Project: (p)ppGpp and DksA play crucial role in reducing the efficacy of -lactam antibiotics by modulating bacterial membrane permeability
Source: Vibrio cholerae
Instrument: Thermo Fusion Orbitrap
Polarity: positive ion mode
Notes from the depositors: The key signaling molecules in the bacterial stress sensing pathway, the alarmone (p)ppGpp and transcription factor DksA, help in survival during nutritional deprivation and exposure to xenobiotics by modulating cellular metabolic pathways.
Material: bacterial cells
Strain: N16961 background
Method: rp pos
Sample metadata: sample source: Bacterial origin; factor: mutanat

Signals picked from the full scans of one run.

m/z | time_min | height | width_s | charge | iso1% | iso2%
335.8807 | 7.72 | 5.7e3 | 82 | - | - | -
223.0953 | 7.72 | 5.1e3 | 28 | - | - | -
139.0503 | 7.72 | 5.0e3 | 58 | - | - | -
203.1431 | 7.72 | 3.3e3 | 14 | - | - | -
277.2651 | 7.75 | 1.2e4 | 191 | - | - | -
175.0965 | 7.75 | 8.9e3 | 11 | - | - | -
288.2251 | 7.75 | 8.3e3 | 140 | - | - | -
431.5649 | 7.75 | 8.2e3 | 19 | - | - | -
427.2916 | 7.75 | 7.2e3 | 11 | - | - | -
151.0753 | 7.75 | 6.3e3 | 18 | - | - | -
223.1693 | 7.75 | 5.8e3 | 69 | - | - | -
150.0156 | 7.75 | 4.5e3 | 9 | - | - | -
242.2196 | 7.75 | 4.3e3 | 18 | - | - | -
183.0628 | 7.78 | 2.5e4 | 9 | - | - | -
203.1278 | 7.78 | 1.1e4 | 12 | - | - | -
376.2233 | 7.78 | 1.1e4 | 11 | - | - | -
185.0808 | 7.78 | 8.9e3 | 35 | - | - | -
125.1326 | 7.78 | 4.1e3 | 21 | - | - | -
120.0198 | 7.81 | 1.2e4 | 112 | - | - | -
175.1329 | 7.81 | 6.9e3 | 222 | - | - | -
606.3382 | 7.81 | 5.5e3 | 12 | - | - | -
218.0280 | 7.84 | 9.4e3 | 46 | - | - | -
131.1067 | 7.84 | 8.0e3 | 9 | - | - | -
299.2469 | 7.84 | 4.3e3 | 12 | - | - | -
221.0785 | 7.84 | 3.8e3 | 18 | - | - | -
177.1122 | 7.87 | 1.4e4 | 12 | - | - | -
442.2784 | 7.87 | 1.1e4 | 7 | - | - | -
171.0632 | 7.87 | 3.7e3 | 14 | - | - | -
674.8593 | 7.90 | 1.8e4 | 9 | - | - | -
193.0836 | 7.90 | 1.4e4 | 11 | - | - | -
269.2114 | 7.90 | 1.2e4 | 69 | - | - | -
195.0628 | 7.90 | 1.1e4 | 9 | - | - | -
662.9135 | 7.90 | 1.0e4 | 9 | - | - | -
122.0094 | 7.90 | 9.3e3 | 14 | - | - | -
155.0703 | 7.90 | 5.6e3 | 48 | - | - | -
163.0735 | 7.90 | 3.8e3 | 14 | - | - | -
279.2724 | 7.90 | 3.5e3 | 34 | - | - | -
520.6204 | 7.93 | 2.3e4 | 5 | - | - | -
659.7251 | 7.93 | 1.3e4 | 12 | 2 | 65 | -
271.1178 | 7.93 | 6.8e3 | 7 | - | - | -
306.2429 | 7.93 | 5.6e3 | 21 | - | - | -
134.0380 | 7.93 | 5.3e3 | 89 | - | - | -
207.0992 | 7.96 | 2.1e4 | 7 | - | - | -
185.1172 | 7.96 | 1.1e4 | 39 | - | - | -
189.0886 | 7.96 | 9.5e3 | 18 | - | - | -
443.2868 | 7.96 | 3.7e3 | 7 | - | - | -
652.4116 | 7.99 | 2.5e4 | 5 | - | - | -
822.7061 | 7.99 | 2.2e4 | 5 | 3 | 81 | -
141.0910 | 7.99 | 1.5e4 | 27 | - | - | -
247.0941 | 7.99 | 1.2e4 | 9 | - | - | -
225.1114 | 7.99 | 1.0e4 | 9 | - | - | -
274.2013 | 7.99 | 9.6e3 | 7 | - | - | -
293.0996 | 7.99 | 8.8e3 | 9 | - | - | -
439.2916 | 7.99 | 6.3e3 | 7 | - | - | -
315.1567 | 7.99 | 5.0e3 | 18 | - | - | -
148.9758 | 8.02 | 1.5e4 | 83 | - | - | -
329.1571 | 8.02 | 1.4e4 | 14 | - | - | -
167.0227 | 8.02 | 4.8e3 | 23 | - | - | -
195.1228 | 8.02 | 4.5e3 | 30 | - | - | -
116.1071 | 8.02 | 4.1e3 | 7 | - | - | -
219.0276 | 8.02 | 4.0e3 | 37 | - | - | -
347.2041 | 8.05 | 1.8e4 | 9 | - | - | -
107.0856 | 8.05 | 1.2e4 | 78 | - | - | -
151.0965 | 8.05 | 6.4e3 | 39 | - | - | -
229.1426 | 8.05 | 6.2e3 | 21 | - | - | -
146.0812 | 8.05 | 6.1e3 | 46 | - | - | -
137.0592 | 8.05 | 5.1e3 | 39 | - | - | -
271.9051 | 8.05 | 4.5e3 | 19 | - | - | -
237.1852 | 8.05 | 4.2e3 | 25 | - | - | -
358.2701 | 8.08 | 1.6e4 | 9 | - | - | -
288.2533 | 8.08 | 1.4e4 | 18 | - | - | -
181.0495 | 8.08 | 4.9e3 | 9 | - | - | -
103.0063 | 8.08 | 4.6e3 | 14 | - | - | -
225.1479 | 8.08 | 4.2e3 | 19 | - | - | -
299.1491 | 8.11 | 2.2e4 | 9 | - | - | -
141.0910 | 8.11 | 1.8e4 | 18 | - | - | -
245.1861 | 8.11 | 7.9e3 | 7 | - | - | -
70.9806 | 8.11 | 6.4e3 | 83 | - | - | -
117.1023 | 8.11 | 5.6e3 | 28 | - | - | -
237.1460 | 8.11 | 5.5e3 | 12 | - | - | -
153.0071 | 8.11 | 4.9e3 | 32 | - | - | -
212.0530 | 8.11 | 4.9e3 | 43 | - | - | -
381.7266 | 8.14 | 2.2e4 | 7 | - | - | -
149.0961 | 8.14 | 1.1e4 | 14 | - | - | -
181.0836 | 8.14 | 9.7e3 | 50 | - | - | -
244.2272 | 8.14 | 8.1e3 | 18 | - | - | -
145.1224 | 8.14 | 4.9e3 | 21 | - | - | -
523.2724 | 8.17 | 8.0e3 | 7 | - | - | -
117.9894 | 8.17 | 7.9e3 | 133 | - | - | -
299.1263 | 8.17 | 5.5e3 | 32 | - | - | -
86.0602 | 8.17 | 5.1e3 | 30 | - | - | -
241.2038 | 8.20 | 2.5e4 | 7 | - | - | -
273.1672 | 8.20 | 2.0e4 | 21 | - | - | -
164.1046 | 8.20 | 1.6e4 | 20 | - | - | -
262.0687 | 8.20 | 1.1e4 | 12 | - | - | -
542.8081 | 8.20 | 9.5e3 | 11 | - | - | -
523.3039 | 8.20 | 8.1e3 | 9 | - | - | -
163.9876 | 8.20 | 6.3e3 | 25 | - | - | -
144.9482 | 8.20 | 5.0e3 | 11 | - | - | -
174.9756 | 8.20 | 3.9e3 | 12 | - | - | -
545.2859 | 8.23 | 8.9e3 | 11 | - | - | -
199.1328 | 8.23 | 7.5e3 | 32 | - | - | -
172.1413 | 8.23 | 3.5e3 | 28 | - | - | -
251.1853 | 8.26 | 2.8e4 | 399 | - | - | -
129.0303 | 8.26 | 2.3e4 | 133 | - | - | -
247.0853 | 8.26 | 2.1e4 | 7 | - | - | -
229.0506 | 8.26 | 2.0e4 | 11 | - | - | -
567.2988 | 8.26 | 1.8e4 | 9 | 2 | 50 | -
180.1595 | 8.26 | 1.8e4 | 5 | - | - | -
564.8212 | 8.26 | 1.4e4 | 9 | 2 | 69 | -
273.0734 | 8.26 | 1.2e4 | 7 | - | - | -
205.0471 | 8.26 | 9.9e3 | 12 | - | - | -
127.9794 | 8.26 | 6.8e3 | 48 | - | - | -
137.0598 | 8.26 | 5.6e3 | 20 | - | - | -
471.1263 | 8.26 | 5.6e3 | 11 | - | - | -
234.2064 | 8.28 | 2.6e4 | 7 | - | - | -
589.3119 | 8.28 | 2.2e4 | 7 | - | - | -
586.8344 | 8.28 | 2.2e4 | 7 | - | - | -
302.1720 | 8.28 | 8.4e3 | 177 | - | - | -
359.2106 | 8.28 | 7.8e3 | 177 | - | - | -
155.0703 | 8.28 | 5.6e3 | 28 | - | - | -
299.2469 | 8.28 | 5.5e3 | 18 | - | - | -
169.1223 | 8.31 | 2.9e4 | 28 | - | - | -
223.0941 | 8.31 | 2.8e4 | 7 | - | - | -
611.3252 | 8.31 | 2.2e4 | 9 | - | - | -
428.2616 | 8.31 | 1.8e4 | 7 | - | - | -
608.8474 | 8.31 | 1.8e4 | 11 | - | - | -
589.3431 | 8.31 | 1.5e4 | 9 | 2 | 70 | -
290.2691 | 8.31 | 1.4e4 | 12 | - | - | -
133.1013 | 8.31 | 1.1e4 | 25 | - | - | -
201.1122 | 8.31 | 8.1e3 | 55 | - | - | -
185.0803 | 8.31 | 6.2e3 | 23 | - | - | -
375.1830 | 8.31 | 5.2e3 | 18 | - | - | -
203.1278 | 8.34 | 2.9e4 | 7 | - | - | -
189.1122 | 8.34 | 2.6e4 | 7 | - | - | -
630.8605 | 8.34 | 1.8e4 | 9 | 2 | 65 | -
163.0605 | 8.34 | 1.5e4 | 16 | - | - | -
611.3560 | 8.34 | 1.5e4 | 9 | 2 | 60 | -
74.0602 | 8.34 | 1.4e4 | 426 | - | - | -
181.0711 | 8.34 | 1.4e4 | 18 | - | - | -
171.1016 | 8.34 | 1.4e4 | 30 | - | - | -
233.0765 | 8.34 | 9.1e3 | 28 | - | - | -
169.0859 | 8.34 | 8.9e3 | 53 | - | - | -
633.3691 | 8.37 | 2.5e4 | 7 | - | - | -
633.3384 | 8.37 | 2.0e4 | 9 | 2 | 63 | -
655.3514 | 8.37 | 1.8e4 | 9 | 2 | 70 | -
841.4122 | 8.37 | 1.8e4 | 7 | - | - | -
247.2268 | 8.37 | 7.5e3 | 161 | - | - | -
231.0992 | 8.37 | 7.2e3 | 18 | - | - | -
221.0784 | 8.37 | 6.5e3 | 9 | - | - | -
143.9969 | 8.37 | 6.2e3 | 103 | - | - | -
93.0700 | 8.37 | 5.2e3 | 32 | - | - | -
195.0992 | 8.40 | 2.4e4 | 21 | - | - | -
674.8867 | 8.40 | 2.3e4 | 9 | 2 | 44 | -
136.0216 | 8.40 | 2.2e4 | 25 | - | - | -
652.8736 | 8.40 | 1.9e4 | 9 | 2 | 60 | -
655.3828 | 8.40 | 1.8e4 | 9 | 2 | 63 | -
125.9863 | 8.40 | 1.4e4 | 131 | - | - | -
677.3645 | 8.40 | 1.3e4 | 9 | - | - | -
172.1332 | 8.40 | 6.8e3 | 14 | - | - | -
116.0166 | 8.40 | 5.9e3 | 110 | - | - | -
192.0084 | 8.40 | 5.7e3 | 32 | - | - | -
81.0530 | 8.40 | 5.6e3 | 133 | - | - | -
195.0650 | 8.43 | 2.3e4 | 9 | - | - | -
677.3953 | 8.43 | 2.0e4 | 7 | 2 | 57 | -
699.3775 | 8.43 | 1.6e4 | 9 | - | - | -
696.8997 | 8.43 | 1.4e4 | 7 | - | - | -
209.1173 | 8.43 | 9.1e3 | 50 | - | - | -
88.9686 | 8.43 | 5.9e3 | 46 | - | - | -
104.9635 | 8.46 | 2.1e4 | 85 | - | - | -
699.4086 | 8.46 | 1.3e4 | 7 | 2 | 60 | -
229.1411 | 8.46 | 1.1e4 | 11 | - | - | -
173.9848 | 8.46 | 8.5e3 | 76 | - | - | -
142.0350 | 8.46 | 6.7e3 | 53 | - | - | -
138.0550 | 8.46 | 5.2e3 | 25 | - | - | -
289.1047 | 8.46 | 5.2e3 | 28 | - | - | -
195.1017 | 8.46 | 5.1e3 | 27 | - | - | -
141.9587 | 8.49 | 2.9e4 | 83 | - | - | -
211.1329 | 8.49 | 2.6e4 | 21 | - | - | -
362.2538 | 8.49 | 2.1e4 | 11 | - | - | -
140.9525 | 8.49 | 1.2e4 | 140 | - | - | -
140.0319 | 8.49 | 1.2e4 | 90 | - | - | -
181.1223 | 8.49 | 8.7e3 | 48 | - | - | -
166.0355 | 8.49 | 7.8e3 | 39 | - | - | -
221.1156 | 8.49 | 6.9e3 | 53 | - | - | -
226.1590 | 8.49 | 6.7e3 | 44 | - | - | -
207.1591 | 8.49 | 6.2e3 | 7 | - | - | -
205.9877 | 8.52 | 1.8e4 | 185 | - | - | -
202.0331 | 8.52 | 1.7e4 | 23 | - | - | -
191.9720 | 8.52 | 1.2e4 | 122 | - | - | -
243.0992 | 8.52 | 7.0e3 | 12 | - | - | -
116.0529 | 8.52 | 6.3e3 | 46 | - | - | -
469.0992 | 8.52 | 5.5e3 | 62 | - | - | -
455.1314 | 8.52 | 4.9e3 | 11 | - | - | -
128.1071 | 8.52 | 4.8e3 | 28 | - | - | -
180.0511 | 8.55 | 2.8e4 | 28 | - | - | -
136.9896 | 8.55 | 2.2e4 | 92 | - | - | -
579.8449 | 8.55 | 1.7e4 | 5 | - | - | -
88.9911 | 8.55 | 1.0e4 | 119 | - | - | -
103.9782 | 8.55 | 1.0e4 | 119 | - | - | -
